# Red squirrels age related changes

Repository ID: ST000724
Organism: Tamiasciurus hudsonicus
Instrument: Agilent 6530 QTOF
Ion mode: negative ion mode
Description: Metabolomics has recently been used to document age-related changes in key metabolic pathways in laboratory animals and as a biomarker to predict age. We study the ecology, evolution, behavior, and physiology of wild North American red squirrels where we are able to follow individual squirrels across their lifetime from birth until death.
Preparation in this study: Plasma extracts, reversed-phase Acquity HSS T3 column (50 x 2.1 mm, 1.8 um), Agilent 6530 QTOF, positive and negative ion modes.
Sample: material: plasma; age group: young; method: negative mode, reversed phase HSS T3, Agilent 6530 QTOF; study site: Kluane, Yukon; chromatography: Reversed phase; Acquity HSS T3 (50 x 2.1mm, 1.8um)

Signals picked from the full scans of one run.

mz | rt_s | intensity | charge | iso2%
848.595 | 1560 | 5.5e3 | 1 | -
916.581 | 1560 | 2.5e3 | 1 | 62
950.610 | 1562 | 3.5e3 | 1 | 26
872.595 | 1562 | 2.9e3 | 1 | 50
205.840 | 1562 | 2.7e3 | - | -
201.889 | 1563 | 1.7e3 | - | -
207.923 | 1563 | 2.9e3 | - | -
197.808 | 1564 | 1.8e3 | - | -
159.947 | 1565 | 1.9e3 | - | -
677.493 | 1565 | 2.5e3 | - | -
352.918 | 1566 | 1.7e3 | - | -
866.630 | 1567 | 4.5e3 | 1 | -
348.953 | 1568 | 1.7e3 | - | -
362.946 | 1568 | 3.0e3 | - | -
778.575 | 1569 | 8.3e3 | 1 | 14
842.628 | 1570 | 2.2e3 | 1 | -
628.544 | 1571 | 7.6e3 | 1 | 40
724.518 | 1571 | 6.7e3 | 1 | 21
164.921 | 1571 | 1.9e3 | - | -
638.573 | 1571 | 3.9e3 | 1 | 13
653.491 | 1572 | 9.8e3 | 1 | 44
663.519 | 1572 | 2.8e3 | 1 | 16
754.576 | 1572 | 2.1e3 | 1 | -
289.918 | 1572 | 1.9e3 | - | -
303.898 | 1574 | 1.6e3 | - | -
391.227 | 1575 | 1.7e3 | 1 | -
728.562 | 1576 | 1.7e3 | 1 | -
846.620 | 1577 | 3.9e3 | 1 | -
417.211 | 1578 | 2.4e3 | - | -
102.934 | 1578 | 3.3e3 | - | -
138.895 | 1578 | 1.8e3 | - | -
102.938 | 1579 | 3.7e3 | - | -
146.925 | 1580 | 3.0e3 | - | -
188.902 | 1580 | 1.6e3 | - | -
818.629 | 1589 | 5.1e3 | 1 | 20
868.642 | 1589 | 1.8e3 | 1 | -
831.659 | 1589 | 8.6e3 | 1 | 18
173.929 | 1589 | 6.1e3 | - | -
899.644 | 1589 | 2.7e3 | 1 | 22
821.631 | 1589 | 2.1e3 | 1 | 56
